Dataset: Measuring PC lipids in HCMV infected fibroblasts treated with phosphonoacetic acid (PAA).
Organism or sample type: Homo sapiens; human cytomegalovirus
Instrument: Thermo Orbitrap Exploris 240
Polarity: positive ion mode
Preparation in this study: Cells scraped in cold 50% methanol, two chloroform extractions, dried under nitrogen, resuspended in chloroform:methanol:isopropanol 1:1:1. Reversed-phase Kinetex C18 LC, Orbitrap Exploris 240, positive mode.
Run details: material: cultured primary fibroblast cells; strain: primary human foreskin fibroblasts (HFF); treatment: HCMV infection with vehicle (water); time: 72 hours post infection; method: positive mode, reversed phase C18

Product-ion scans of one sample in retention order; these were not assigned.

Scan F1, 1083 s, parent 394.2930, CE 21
73.0658 (63), 84.9094 (45), 149.0232 (70), 150.0264 (71), 209.1173 (100), 325.9387 (47), 328.3508 (50)

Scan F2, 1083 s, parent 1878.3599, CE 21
542.4023 (80), 651.6487 (98), 941.0895 (100)

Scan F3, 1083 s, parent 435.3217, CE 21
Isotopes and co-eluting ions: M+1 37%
52.9236 (23), 73.9031 (24), 79.8852 (20), 111.8713 (20), 189.8354 (23), 435.3236 (100)

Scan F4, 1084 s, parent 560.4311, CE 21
63.3825 (42), 76.6618 (43), 96.7229 (44), 99.1281 (49), 140.4337 (44), 170.1538 (100), 179.7280 (50), 194.4864 (48), 215.1516 (46), 229.5277 (51)

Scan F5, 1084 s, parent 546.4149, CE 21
62.9190 (32), 80.9479 (33), 142.9798 (40), 156.1383 (100), 310.2658 (33)

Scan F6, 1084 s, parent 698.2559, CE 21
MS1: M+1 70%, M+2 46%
102.1278 (14), 103.0545 (15), 104.1260 (17), 221.0848 (30), 295.1036 (27), 369.1230 (26), 698.2556 (100)

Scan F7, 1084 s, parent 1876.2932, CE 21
160.5959 (81), 227.9569 (100), 254.3467 (92), 263.3362 (81), 418.6136 (92), 661.5965 (90), 667.9923 (87), 768.1635 (81), 853.1862 (95), 1459.1353 (84)

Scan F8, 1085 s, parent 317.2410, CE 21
64.0114 (8), 86.9854 (7), 97.8969 (8), 102.1277 (100), 116.9015 (7), 123.0011 (7), 195.9759 (7), 198.7755 (7)

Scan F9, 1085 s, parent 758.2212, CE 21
149.0449 (12), 281.0518 (11), 299.0620 (21), 341.0185 (7), 355.0705 (10), 359.0290 (13), 415.0370 (13), 429.0893 (15), 503.1075 (9), 758.2216 (100)

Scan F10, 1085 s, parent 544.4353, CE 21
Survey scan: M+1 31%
88.1121 (84), 104.8907 (79), 178.1948 (100), 210.0425 (73), 238.8155 (75), 309.0424 (71), 339.1362 (69), 453.5476 (67), 455.3154 (71)

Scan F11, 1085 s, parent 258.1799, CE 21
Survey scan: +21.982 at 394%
94.0493 (4), 143.1566 (4), 179.1314 (3), 196.0049 (8), 200.0863 (4), 258.1786 (100)

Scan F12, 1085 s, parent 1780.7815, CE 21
157.9754 (90), 181.4674 (80), 245.7858 (73), 260.7008 (78), 368.8455 (88), 448.5087 (93), 845.1202 (77), 1410.3158 (90), 1558.5834 (87), 1655.0629 (100)

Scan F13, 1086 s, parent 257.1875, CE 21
53.9262 (1), 90.0133 (1), 161.1723 (1), 185.0398 (1), 195.0126 (2), 215.9177 (1), 257.1875 (100)

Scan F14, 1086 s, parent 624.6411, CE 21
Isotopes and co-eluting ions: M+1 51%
88.1120 (100), 221.0850 (7), 239.0950 (9), 295.1032 (6), 369.1224 (7), 496.5665 (7), 513.2558 (11), 537.5384 (9), 565.5648 (22), 624.6360 (48)

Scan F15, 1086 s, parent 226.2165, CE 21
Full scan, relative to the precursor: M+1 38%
70.9083 (2), 86.0965 (6), 100.1121 (4), 102.1276 (3), 126.1278 (6), 154.1596 (3), 166.1588 (3), 189.8268 (2), 215.9795 (2), 226.2166 (100)

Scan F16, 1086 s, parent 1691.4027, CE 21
158.0069 (83), 177.3839 (80), 389.1633 (76), 486.6304 (90), 1110.9113 (100), 1245.7090 (90), 1577.6622 (96)

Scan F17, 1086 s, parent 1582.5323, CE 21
552.1816 (66), 688.4628 (66), 895.1066 (100), 1070.6761 (63), 1230.4854 (63), 1252.7638 (69), 1385.6671 (67), 1412.7911 (63), 1509.4948 (74), 1519.3740 (66)

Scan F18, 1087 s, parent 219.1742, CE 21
57.9895 (2), 61.0796 (2), 61.9339 (2), 177.0907 (3), 219.1742 (100)

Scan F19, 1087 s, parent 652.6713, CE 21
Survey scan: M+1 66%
88.1120 (100), 124.0809 (7), 137.1784 (7), 652.6700 (28)

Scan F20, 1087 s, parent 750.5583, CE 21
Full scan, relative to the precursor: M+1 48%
88.1120 (100), 750.5578 (55)

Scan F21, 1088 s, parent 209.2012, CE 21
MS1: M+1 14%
149.0233 (4), 167.0339 (1), 209.2010 (100)

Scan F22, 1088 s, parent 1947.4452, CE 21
167.5276 (89), 251.9841 (84), 257.4767 (76), 289.9971 (85), 299.9054 (78), 346.0762 (85), 410.7446 (93), 595.6827 (95), 742.0117 (100), 1031.7728 (87)

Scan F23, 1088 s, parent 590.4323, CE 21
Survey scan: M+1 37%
102.1276 (100), 141.9319 (11), 238.0157 (13), 536.4516 (12), 559.6930 (11), 581.3422 (12), 590.4310 (29)

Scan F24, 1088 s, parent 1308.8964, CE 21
147.8540 (82), 193.2377 (98), 384.2907 (87), 420.3856 (88), 503.0789 (86), 987.7604 (100)

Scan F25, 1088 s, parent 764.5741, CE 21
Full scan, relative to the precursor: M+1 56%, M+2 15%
102.1276 (100), 764.5735 (37)

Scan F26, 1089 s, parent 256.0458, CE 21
194.0094 (59), 256.0461 (100)

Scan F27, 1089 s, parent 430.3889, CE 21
56.8984 (12), 60.0809 (33), 64.9774 (18), 79.8967 (12), 98.9843 (19), 119.0275 (11), 158.9638 (100), 190.0914 (11), 311.2948 (14)

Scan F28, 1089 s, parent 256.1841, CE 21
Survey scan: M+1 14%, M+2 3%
125.1072 (1), 194.0091 (4), 256.1840 (100)

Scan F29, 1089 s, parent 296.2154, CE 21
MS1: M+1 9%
125.1072 (21), 207.1855 (41), 296.2154 (100)

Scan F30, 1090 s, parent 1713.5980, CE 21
197.9936 (85), 213.7881 (92), 250.4034 (84), 594.3734 (84), 606.3790 (90), 632.4775 (89), 860.8550 (100), 1653.2313 (91)
